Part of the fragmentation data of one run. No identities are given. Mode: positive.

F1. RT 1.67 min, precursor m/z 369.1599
81.040 (3), 93.043 (3), 95.021 (3), 105.043 (3), 109.074 (5), 119.060 (3), 123.057 (3), 133.076 (3), 145.081 (3), 151.089 (4), 157.083 (4), 161.076 (3), 191.089 (4), 369.159 (100)

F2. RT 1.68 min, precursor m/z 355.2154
93.042 (10), 97.036 (5), 119.063 (5), 123.057 (7), 125.070 (4), 131.062 (5), 135.058 (5), 145.078 (11), 159.059 (4), 159.096 (4), 161.077 (5), 177.109 (4), 220.917 (4), 355.216 (100)

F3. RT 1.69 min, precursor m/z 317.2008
93.042 (47), 105.044 (94), 107.060 (59), 119.061 (100), 121.077 (58), 131.062 (55), 133.078 (71), 143.063 (46), 145.079 (79), 157.080 (69), 159.096 (75), 161.075 (81), 171.096 (61), 173.112 (54)

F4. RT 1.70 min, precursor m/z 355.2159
81.039 (5), 97.037 (4), 107.062 (5), 109.037 (7), 119.060 (6), 121.043 (5), 121.078 (4), 131.063 (7), 143.064 (6), 147.094 (7), 159.097 (8), 165.002 (4), 173.077 (5), 355.215 (100)

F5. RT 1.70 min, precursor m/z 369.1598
81.041 (8), 95.059 (9), 105.048 (9), 107.060 (11), 119.062 (10), 131.063 (13), 133.079 (15), 137.035 (8), 143.064 (16), 145.078 (10), 157.081 (13), 167.054 (9), 173.075 (8), 369.159 (100)

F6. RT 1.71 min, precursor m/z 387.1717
188.026 (12), 299.154 (15), 315.151 (11), 327.148 (10), 329.130 (9), 341.167 (16), 343.143 (11), 355.142 (14), 357.164 (10), 359.178 (25), 369.192 (20), 370.167 (10), 385.153 (15), 387.173 (100)

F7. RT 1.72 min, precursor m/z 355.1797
81.039 (11), 105.043 (10), 107.059 (10), 110.047 (8), 133.077 (14), 144.068 (11), 145.081 (24), 149.078 (8), 159.097 (8), 185.115 (7), 197.117 (9), 203.054 (9), 329.154 (8), 355.179 (100)

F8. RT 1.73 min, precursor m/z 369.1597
58.928 (3), 107.059 (4), 119.060 (3), 121.076 (7), 135.058 (4), 143.064 (4), 145.077 (5), 157.082 (5), 159.096 (4), 161.077 (6), 175.096 (3), 189.074 (3), 229.108 (3), 369.160 (100)

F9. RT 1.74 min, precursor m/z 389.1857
135.057 (7), 145.080 (7), 149.038 (10), 151.054 (8), 289.126 (7), 313.131 (8), 341.167 (22), 359.178 (24), 369.157 (9), 371.178 (17), 387.173 (50), 387.203 (26), 387.241 (11), 389.188 (100)

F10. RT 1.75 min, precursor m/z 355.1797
95.060 (5), 107.059 (12), 131.062 (6), 133.079 (10), 137.033 (9), 147.093 (5), 149.075 (9), 153.070 (8), 161.078 (7), 179.072 (9), 183.096 (6), 231.125 (6), 289.071 (8), 355.179 (100)

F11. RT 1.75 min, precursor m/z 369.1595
93.042 (2), 95.056 (1), 107.060 (2), 109.038 (3), 119.063 (3), 133.077 (3), 139.054 (2), 145.080 (2), 157.081 (3), 159.096 (3), 173.113 (2), 199.134 (2), 239.124 (2), 369.159 (100)

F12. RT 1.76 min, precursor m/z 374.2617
93.042 (11), 107.060 (12), 119.059 (12), 121.076 (17), 131.063 (10), 133.078 (13), 145.081 (17), 147.058 (11), 161.075 (14), 173.113 (12), 185.114 (10), 301.127 (11), 372.175 (13), 374.261 (100)

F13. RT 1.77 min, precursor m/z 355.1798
91.028 (4), 93.044 (7), 105.044 (4), 107.058 (6), 119.059 (4), 121.042 (6), 131.062 (4), 133.076 (6), 135.057 (4), 147.095 (6), 159.058 (4), 159.094 (7), 341.167 (4), 355.180 (100)

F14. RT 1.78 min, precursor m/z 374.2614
105.043 (20), 119.060 (21), 121.076 (15), 131.062 (21), 133.077 (21), 145.081 (15), 157.079 (13), 159.096 (16), 173.075 (22), 173.112 (15), 177.073 (14), 180.084 (17), 372.177 (21), 374.260 (100)

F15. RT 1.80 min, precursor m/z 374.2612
93.043 (13), 107.060 (21), 119.060 (15), 133.076 (21), 145.078 (12), 159.096 (13), 169.083 (13), 171.097 (17), 175.090 (15), 189.071 (15), 209.113 (13), 327.148 (12), 355.177 (12), 374.260 (100)

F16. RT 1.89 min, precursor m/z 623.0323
289.931 (5), 331.945 (8), 351.950 (6), 393.963 (19), 413.971 (10), 415.969 (12), 455.982 (17), 457.976 (5), 475.989 (21), 477.986 (31), 540.004 (84), 541.007 (9), 558.014 (27), 623.032 (100)

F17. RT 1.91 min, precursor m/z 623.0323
289.934 (5), 331.944 (10), 351.952 (7), 393.964 (16), 413.970 (13), 415.968 (12), 455.984 (16), 457.978 (6), 475.988 (16), 477.985 (32), 540.004 (83), 541.007 (8), 558.015 (27), 623.032 (100)

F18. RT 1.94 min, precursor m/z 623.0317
289.931 (5), 331.943 (10), 351.952 (7), 393.964 (17), 413.970 (11), 415.967 (11), 455.983 (16), 457.979 (5), 475.989 (17), 477.985 (32), 540.003 (83), 541.006 (8), 558.013 (27), 623.031 (100)

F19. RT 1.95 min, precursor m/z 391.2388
91.026 (8), 105.041 (7), 145.080 (9), 177.070 (27), 181.082 (7), 201.104 (6), 207.082 (8), 359.175 (6), 371.177 (14), 373.189 (14), 389.144 (7), 389.186 (52), 389.222 (16), 391.238 (100)

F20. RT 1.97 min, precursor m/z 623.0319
289.930 (4), 331.944 (10), 351.951 (7), 393.963 (20), 413.971 (9), 415.967 (11), 455.984 (16), 457.979 (5), 475.990 (16), 477.985 (30), 540.003 (86), 541.008 (10), 558.015 (28), 623.032 (100)

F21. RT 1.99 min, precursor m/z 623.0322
289.931 (5), 331.944 (8), 351.952 (6), 393.963 (16), 413.970 (12), 415.967 (10), 455.983 (16), 475.989 (18), 477.985 (29), 478.980 (4), 540.004 (82), 541.005 (8), 558.016 (23), 623.031 (100)

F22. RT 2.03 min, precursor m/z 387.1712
107.061 (18), 143.062 (16), 173.110 (18), 215.049 (24), 325.207 (21), 341.174 (43), 343.145 (18), 343.184 (17), 355.175 (29), 359.179 (57), 371.178 (17), 385.159 (30), 385.191 (38), 387.169 (100)

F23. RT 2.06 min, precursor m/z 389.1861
151.053 (4), 195.104 (4), 213.111 (4), 259.119 (5), 275.118 (8), 341.126 (4), 341.166 (10), 347.180 (4), 359.179 (9), 369.194 (4), 371.181 (10), 387.171 (23), 387.208 (23), 389.185 (100)

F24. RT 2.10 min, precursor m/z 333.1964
105.043 (100), 107.060 (87), 119.060 (86), 121.041 (60), 131.062 (74), 133.078 (78), 143.063 (78), 145.079 (100), 147.095 (61), 157.080 (89), 159.096 (68), 169.081 (65), 171.097 (75), 195.099 (65)

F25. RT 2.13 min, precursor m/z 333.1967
105.043 (83), 107.060 (84), 121.076 (60), 131.062 (89), 133.078 (100), 135.056 (55), 143.062 (72), 145.079 (72), 149.075 (58), 157.080 (87), 159.096 (72), 169.081 (60), 171.097 (68), 209.115 (62)

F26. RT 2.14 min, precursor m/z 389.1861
84.999 (12), 215.093 (10), 275.114 (17), 291.118 (11), 327.183 (10), 331.142 (21), 341.171 (25), 343.176 (11), 353.159 (10), 359.181 (22), 373.194 (13), 387.170 (35), 387.203 (35), 389.187 (100)

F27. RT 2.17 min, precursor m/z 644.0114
323.187 (10), 325.203 (100), 326.210 (21), 327.186 (9), 327.218 (54), 328.229 (12), 329.167 (8), 339.184 (35), 340.187 (11), 341.200 (65), 342.206 (12), 343.217 (21), 355.179 (9), 644.010 (11)

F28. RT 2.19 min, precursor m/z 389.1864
131.063 (6), 261.133 (6), 301.130 (7), 331.180 (9), 341.129 (17), 343.177 (7), 353.164 (9), 355.142 (11), 355.179 (7), 359.181 (17), 371.179 (14), 387.170 (26), 387.205 (16), 389.187 (100)

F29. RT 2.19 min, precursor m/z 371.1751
93.042 (19), 105.042 (13), 119.062 (23), 121.076 (17), 133.079 (20), 145.079 (17), 147.096 (13), 159.096 (13), 161.074 (14), 173.073 (13), 356.251 (23), 369.161 (39), 369.198 (25), 371.174 (100)

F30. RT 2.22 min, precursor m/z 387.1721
95.058 (15), 119.061 (17), 257.064 (14), 325.207 (14), 341.126 (34), 341.164 (15), 343.172 (20), 353.161 (14), 359.182 (23), 371.174 (17), 385.154 (24), 385.191 (46), 385.227 (17), 387.173 (100)

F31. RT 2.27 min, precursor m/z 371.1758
131.062 (12), 145.076 (8), 158.085 (12), 163.053 (9), 189.070 (10), 199.096 (8), 247.925 (13), 313.126 (9), 325.137 (9), 327.142 (16), 341.168 (11), 354.171 (14), 369.161 (20), 371.176 (100)

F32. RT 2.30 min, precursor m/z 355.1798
95.059 (17), 105.042 (16), 107.059 (20), 131.063 (11), 135.092 (9), 143.063 (13), 153.069 (11), 156.072 (9), 159.095 (12), 179.087 (11), 182.081 (10), 199.129 (11), 339.181 (10), 355.180 (100)

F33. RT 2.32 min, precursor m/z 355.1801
81.042 (8), 93.042 (12), 105.045 (9), 109.039 (9), 121.075 (6), 123.055 (7), 133.075 (9), 145.041 (7), 147.061 (7), 147.092 (7), 157.078 (7), 159.097 (7), 161.077 (6), 355.179 (100)

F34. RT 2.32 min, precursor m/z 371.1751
93.043 (10), 109.038 (10), 119.060 (14), 121.076 (13), 131.060 (9), 133.077 (15), 142.058 (8), 145.080 (16), 161.075 (14), 175.094 (10), 191.088 (9), 354.173 (11), 369.189 (10), 371.173 (100)

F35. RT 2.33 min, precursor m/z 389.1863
161.075 (7), 203.051 (24), 215.052 (8), 275.113 (100), 276.117 (8), 331.181 (26), 341.171 (6), 345.157 (6), 359.180 (10), 371.174 (9), 373.196 (7), 387.170 (16), 387.206 (10), 389.185 (34)

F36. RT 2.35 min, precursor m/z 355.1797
81.039 (4), 105.045 (4), 107.058 (3), 119.060 (5), 123.058 (4), 131.062 (7), 137.074 (3), 146.082 (3), 149.074 (7), 169.082 (3), 197.113 (6), 337.166 (4), 353.163 (4), 355.180 (100)

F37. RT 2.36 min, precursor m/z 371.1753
93.041 (13), 105.044 (13), 107.059 (10), 119.061 (16), 121.075 (10), 131.064 (9), 145.079 (15), 147.094 (12), 159.097 (20), 166.070 (9), 173.038 (16), 257.104 (13), 369.156 (11), 371.176 (100)

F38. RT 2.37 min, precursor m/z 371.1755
93.042 (9), 119.061 (10), 121.040 (10), 131.063 (9), 133.079 (9), 143.063 (12), 145.080 (12), 173.039 (15), 239.130 (9), 257.101 (14), 341.163 (7), 369.163 (14), 369.200 (7), 371.174 (100)

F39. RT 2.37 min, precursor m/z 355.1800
107.061 (6), 109.074 (8), 121.075 (7), 133.077 (8), 143.065 (7), 145.040 (6), 147.094 (10), 153.069 (7), 155.065 (9), 157.078 (7), 171.094 (8), 173.108 (10), 331.212 (6), 355.179 (100)

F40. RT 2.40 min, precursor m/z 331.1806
91.026 (66), 105.043 (100), 107.059 (68), 119.061 (88), 131.061 (88), 133.078 (80), 135.058 (87), 143.063 (70), 145.079 (95), 149.075 (70), 157.081 (86), 161.075 (89), 171.098 (65), 177.071 (79)

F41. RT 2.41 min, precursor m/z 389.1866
143.063 (16), 161.075 (16), 183.095 (17), 203.052 (35), 273.098 (16), 275.113 (100), 276.119 (16), 341.168 (29), 353.167 (30), 371.180 (28), 373.195 (17), 387.171 (43), 387.208 (40), 389.185 (95)

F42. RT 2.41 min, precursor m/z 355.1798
81.004 (11), 93.043 (13), 95.021 (12), 105.044 (15), 107.057 (13), 109.039 (14), 123.056 (20), 131.063 (16), 133.079 (11), 159.095 (20), 183.093 (12), 201.107 (13), 215.164 (12), 355.180 (100)

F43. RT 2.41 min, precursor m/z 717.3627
173.039 (9), 189.071 (8), 257.102 (19), 271.119 (8), 339.148 (11), 353.164 (24), 354.171 (15), 369.159 (51), 370.166 (74), 371.175 (100), 372.178 (17), 373.190 (18), 647.317 (8), 717.363 (9)

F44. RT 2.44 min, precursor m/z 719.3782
173.037 (12), 189.070 (12), 257.101 (20), 339.147 (12), 353.163 (20), 354.170 (16), 355.176 (8), 357.194 (8), 369.160 (53), 370.166 (65), 371.174 (100), 372.178 (22), 373.190 (35), 717.364 (8)

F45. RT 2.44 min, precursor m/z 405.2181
105.044 (4), 273.098 (5), 327.184 (16), 345.193 (4), 357.163 (6), 371.174 (8), 373.191 (100), 374.195 (20), 403.204 (11), 405.219 (53)

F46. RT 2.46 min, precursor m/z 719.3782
257.102 (12), 325.131 (17), 339.147 (7), 353.164 (13), 354.171 (10), 355.180 (8), 357.195 (8), 369.160 (45), 370.167 (42), 371.175 (100), 372.178 (19), 373.190 (36), 374.194 (7), 375.207 (12)

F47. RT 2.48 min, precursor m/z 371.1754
257.099 (5), 325.131 (100), 326.135 (14), 327.140 (5), 339.148 (16), 371.177 (23)

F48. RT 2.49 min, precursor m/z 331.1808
105.044 (66), 119.061 (69), 131.062 (63), 133.078 (77), 135.057 (71), 143.063 (64), 145.079 (100), 149.074 (79), 157.079 (92), 159.095 (76), 161.075 (93), 173.077 (71), 177.072 (83), 183.096 (64)

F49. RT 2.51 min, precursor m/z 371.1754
173.038 (10), 257.102 (11), 325.131 (100), 326.136 (14), 339.147 (18), 369.156 (5), 371.176 (15)

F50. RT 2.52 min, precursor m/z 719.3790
257.101 (10), 325.131 (25), 339.148 (8), 353.164 (11), 354.170 (10), 360.206 (17), 369.160 (34), 370.165 (39), 371.174 (100), 372.178 (19), 373.190 (23), 375.208 (8), 385.156 (8), 387.172 (12)

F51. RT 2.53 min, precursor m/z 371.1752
105.043 (8), 107.059 (6), 135.056 (6), 145.080 (8), 157.079 (6), 173.038 (35), 189.070 (6), 257.101 (26), 311.149 (6), 325.131 (100), 326.138 (13), 339.147 (18), 369.157 (26), 371.175 (50)

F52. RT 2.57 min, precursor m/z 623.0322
289.931 (5), 331.943 (8), 351.951 (5), 393.964 (17), 413.970 (12), 415.966 (11), 455.982 (12), 457.979 (4), 475.989 (19), 477.985 (28), 540.004 (75), 541.008 (10), 558.015 (24), 623.032 (100)

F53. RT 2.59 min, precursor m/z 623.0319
287.937 (4), 331.944 (7), 351.952 (5), 393.963 (17), 413.971 (11), 415.966 (11), 455.983 (15), 457.978 (6), 475.988 (20), 477.984 (32), 540.004 (85), 541.007 (10), 558.015 (26), 623.032 (100)

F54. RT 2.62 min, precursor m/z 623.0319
289.931 (5), 331.944 (7), 351.951 (7), 393.963 (16), 413.971 (11), 415.968 (12), 455.981 (16), 457.978 (6), 475.990 (17), 477.986 (32), 540.003 (86), 541.006 (9), 558.015 (30), 623.031 (100)

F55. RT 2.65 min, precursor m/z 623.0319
289.932 (5), 331.943 (12), 351.950 (7), 393.964 (18), 413.971 (13), 415.967 (12), 455.982 (18), 457.979 (5), 475.988 (21), 477.986 (36), 540.004 (96), 541.007 (11), 558.017 (31), 623.032 (100)

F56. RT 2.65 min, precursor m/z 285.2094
93.042 (51), 105.043 (100), 107.059 (72), 119.061 (89), 121.075 (51), 131.061 (65), 133.078 (69), 143.064 (54), 145.079 (86), 157.080 (48), 159.095 (79), 161.075 (65), 171.098 (50), 285.208 (63)

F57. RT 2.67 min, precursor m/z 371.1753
313.131 (100), 314.133 (13), 325.132 (41), 326.133 (4), 339.147 (5), 369.159 (5), 371.175 (58)

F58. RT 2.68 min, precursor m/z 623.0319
289.932 (7), 331.944 (8), 351.952 (6), 393.964 (19), 413.971 (11), 415.967 (10), 455.982 (17), 457.978 (6), 475.991 (19), 477.987 (30), 540.004 (82), 541.008 (11), 558.015 (26), 623.031 (100)

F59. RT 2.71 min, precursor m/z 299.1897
93.042 (60), 95.021 (62), 105.044 (66), 107.059 (66), 119.061 (68), 121.077 (50), 131.062 (45), 133.078 (100), 145.079 (68), 147.095 (46), 149.075 (46), 157.079 (49), 159.095 (48), 175.093 (47)

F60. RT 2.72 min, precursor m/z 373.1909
93.042 (4), 105.042 (4), 132.041 (4), 145.081 (4), 159.095 (4), 283.157 (5), 313.131 (12), 325.131 (17), 326.133 (5), 327.146 (27), 328.151 (5), 341.164 (22), 371.174 (28), 373.190 (100)

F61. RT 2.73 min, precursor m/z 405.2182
327.185 (8), 345.160 (7), 373.191 (100), 374.194 (20), 403.202 (7), 405.218 (47)

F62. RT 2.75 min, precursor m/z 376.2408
107.060 (100), 109.039 (67), 119.062 (56), 131.062 (58), 132.042 (73), 133.077 (53), 143.062 (84), 157.081 (52), 159.096 (75), 161.074 (66), 171.098 (61), 301.169 (56), 374.193 (98), 376.241 (61)

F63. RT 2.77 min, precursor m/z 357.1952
81.040 (8), 105.043 (11), 107.058 (9), 119.061 (10), 145.081 (18), 147.095 (8), 157.078 (12), 159.093 (9), 169.077 (8), 173.074 (10), 339.189 (8), 355.180 (98), 355.215 (77), 357.196 (100)

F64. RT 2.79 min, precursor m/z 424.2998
107.060 (12), 109.041 (11), 145.080 (19), 159.093 (11), 187.090 (11), 297.221 (10), 309.133 (10), 341.172 (14), 367.184 (24), 394.285 (12), 421.236 (14), 422.220 (9), 422.283 (17), 424.301 (100)

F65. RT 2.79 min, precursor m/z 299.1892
93.042 (49), 105.044 (68), 107.059 (43), 109.039 (43), 119.061 (60), 133.077 (44), 143.062 (44), 145.079 (100), 147.095 (39), 149.075 (41), 157.080 (63), 159.095 (44), 161.076 (57), 175.093 (54)

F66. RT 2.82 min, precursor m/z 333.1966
91.026 (69), 105.043 (81), 107.060 (86), 119.061 (88), 121.076 (92), 131.062 (83), 133.078 (72), 135.057 (96), 145.079 (92), 149.075 (100), 157.080 (74), 159.096 (93), 161.075 (68), 171.097 (81)

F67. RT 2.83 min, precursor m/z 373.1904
163.052 (5), 201.071 (11), 257.101 (8), 313.131 (61), 314.135 (14), 325.132 (5), 327.147 (22), 339.148 (10), 341.161 (7), 356.188 (5), 356.250 (11), 371.176 (32), 371.213 (7), 373.192 (100)

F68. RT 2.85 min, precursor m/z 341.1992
91.026 (14), 93.043 (12), 105.043 (18), 119.061 (17), 121.042 (11), 145.079 (26), 159.097 (15), 161.075 (12), 173.111 (15), 177.146 (13), 187.094 (14), 197.115 (12), 339.185 (23), 341.198 (100)

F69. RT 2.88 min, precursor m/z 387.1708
163.052 (6), 170.133 (7), 215.053 (24), 287.114 (6), 301.135 (7), 301.165 (8), 327.152 (9), 341.162 (10), 355.145 (11), 357.161 (12), 367.182 (6), 369.163 (6), 385.191 (100), 387.174 (24)

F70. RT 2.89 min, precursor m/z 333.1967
105.043 (99), 107.059 (69), 119.061 (100), 121.076 (73), 131.061 (78), 133.077 (78), 135.057 (61), 145.079 (82), 149.074 (89), 157.080 (84), 159.096 (95), 161.076 (88), 175.092 (77), 177.072 (88)

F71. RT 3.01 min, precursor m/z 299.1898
93.042 (61), 95.023 (66), 105.043 (84), 107.059 (63), 119.061 (67), 121.077 (62), 131.062 (71), 133.079 (59), 145.080 (100), 149.074 (75), 157.080 (66), 161.076 (77), 171.097 (69), 173.076 (64)

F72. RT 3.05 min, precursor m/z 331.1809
105.044 (100), 119.061 (82), 121.076 (61), 131.062 (78), 133.078 (61), 135.058 (76), 143.063 (67), 145.079 (94), 157.080 (77), 159.096 (75), 169.081 (72), 171.097 (59), 173.077 (64), 177.072 (73)

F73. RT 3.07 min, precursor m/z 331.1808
93.042 (52), 105.043 (100), 119.061 (90), 121.076 (52), 131.062 (74), 133.078 (62), 135.057 (72), 143.063 (71), 145.079 (91), 149.075 (71), 157.080 (79), 159.096 (68), 169.081 (61), 177.072 (71)

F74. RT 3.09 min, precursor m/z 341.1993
93.041 (14), 95.059 (10), 105.043 (11), 107.060 (24), 133.077 (13), 145.077 (11), 157.081 (9), 159.094 (10), 160.098 (9), 171.097 (13), 173.074 (10), 285.210 (11), 339.183 (23), 341.199 (100)

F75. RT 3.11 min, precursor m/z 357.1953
91.027 (4), 105.044 (6), 119.062 (4), 131.062 (4), 143.063 (4), 145.079 (5), 149.074 (3), 171.096 (4), 183.098 (6), 313.203 (5), 339.184 (6), 355.179 (22), 355.218 (17), 357.195 (100)

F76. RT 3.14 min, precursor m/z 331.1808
93.042 (61), 105.044 (100), 107.060 (61), 119.061 (82), 131.062 (92), 133.078 (71), 135.058 (89), 143.063 (67), 145.079 (88), 157.080 (86), 159.096 (66), 171.098 (71), 177.072 (55), 183.098 (65)

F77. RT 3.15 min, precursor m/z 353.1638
93.041 (29), 105.043 (30), 107.060 (41), 119.060 (31), 133.078 (27), 145.079 (44), 147.095 (37), 157.079 (28), 159.097 (33), 173.113 (28), 175.092 (32), 183.098 (26), 185.115 (26), 353.165 (100)

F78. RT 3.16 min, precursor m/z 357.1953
119.062 (6), 131.062 (7), 133.078 (6), 169.080 (6), 180.076 (5), 295.193 (11), 299.153 (5), 313.166 (5), 313.203 (71), 314.202 (9), 339.188 (5), 355.180 (23), 355.215 (17), 357.195 (100)

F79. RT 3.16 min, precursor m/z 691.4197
313.203 (22), 314.207 (5), 355.179 (18), 355.215 (13), 357.195 (100), 358.199 (24), 359.209 (11), 375.207 (17)

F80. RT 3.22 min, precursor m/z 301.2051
105.044 (96), 107.059 (76), 119.061 (87), 121.077 (76), 131.062 (81), 133.078 (100), 145.079 (99), 147.095 (90), 157.081 (82), 159.096 (77), 161.076 (75), 163.091 (74), 173.113 (68), 175.093 (83)

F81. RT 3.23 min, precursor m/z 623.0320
269.923 (4), 331.944 (11), 351.952 (6), 393.964 (16), 413.971 (11), 415.967 (12), 455.983 (15), 457.979 (7), 475.990 (19), 477.986 (34), 540.004 (85), 541.006 (11), 558.015 (27), 623.032 (100)

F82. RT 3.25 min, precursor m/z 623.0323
289.933 (4), 331.945 (9), 351.952 (6), 393.964 (20), 413.971 (11), 415.965 (10), 455.983 (16), 457.979 (5), 475.990 (18), 477.985 (34), 540.004 (82), 541.005 (9), 558.015 (27), 623.032 (100)

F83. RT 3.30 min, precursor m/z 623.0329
289.932 (4), 331.945 (8), 351.951 (6), 393.964 (18), 395.961 (4), 413.972 (11), 415.964 (8), 455.982 (15), 475.991 (17), 477.985 (31), 540.004 (76), 541.006 (9), 558.014 (23), 623.032 (100)

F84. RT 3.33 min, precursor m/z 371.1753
121.077 (4), 144.061 (7), 175.092 (5), 187.054 (13), 201.074 (5), 271.119 (4), 325.170 (5), 339.150 (7), 339.183 (4), 354.173 (5), 355.179 (9), 369.159 (23), 369.196 (6), 371.175 (100)

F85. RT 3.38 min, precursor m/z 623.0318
289.932 (4), 331.944 (7), 343.216 (9), 351.952 (4), 393.964 (14), 413.970 (9), 415.965 (9), 455.984 (13), 475.989 (17), 477.985 (31), 540.004 (70), 541.009 (8), 558.015 (23), 623.031 (100)

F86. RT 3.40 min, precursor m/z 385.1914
105.045 (2), 107.059 (1), 137.074 (1), 145.079 (1), 189.068 (1), 287.117 (3), 299.114 (13), 313.131 (3), 327.149 (2), 341.165 (2), 353.163 (14), 354.168 (3), 383.173 (1), 385.191 (100)

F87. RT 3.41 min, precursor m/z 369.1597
105.043 (3), 107.058 (2), 109.039 (3), 119.061 (3), 131.062 (2), 133.079 (5), 143.062 (3), 145.077 (3), 157.082 (3), 159.095 (3), 175.093 (3), 197.118 (2), 339.156 (2), 369.159 (100)

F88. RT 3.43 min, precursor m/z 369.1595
93.041 (7), 95.058 (6), 107.061 (12), 109.038 (9), 119.060 (8), 121.041 (6), 121.077 (11), 133.078 (12), 139.051 (7), 143.063 (8), 145.080 (12), 147.096 (7), 161.077 (11), 369.159 (100)

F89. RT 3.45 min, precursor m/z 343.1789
93.041 (3), 107.059 (4), 119.061 (4), 121.076 (3), 143.062 (4), 145.079 (4), 157.080 (3), 161.076 (3), 169.081 (3), 171.095 (3), 177.146 (3), 183.101 (3), 341.199 (14), 343.179 (100)

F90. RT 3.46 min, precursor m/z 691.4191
325.168 (4), 339.185 (20), 340.190 (6), 341.198 (12), 343.179 (6), 343.215 (11), 355.179 (59), 356.183 (17), 357.195 (100), 358.199 (23), 359.211 (16), 373.192 (7), 375.243 (9)

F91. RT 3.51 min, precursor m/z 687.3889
355.180 (62), 356.183 (15), 357.195 (100), 358.199 (16), 373.191 (5)

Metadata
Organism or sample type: Sarcophyton glaucum
Instrument: maXis
Run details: extract: dichloromethane-methanol (1:1); material: soft coral, dried; setting: marine, 5-30 m depth; method: C18 reverse phase, ESI positive, maXis
Study: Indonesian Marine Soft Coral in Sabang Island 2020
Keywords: Diterpenoid, Cembrane, Sabang Island
MassIVE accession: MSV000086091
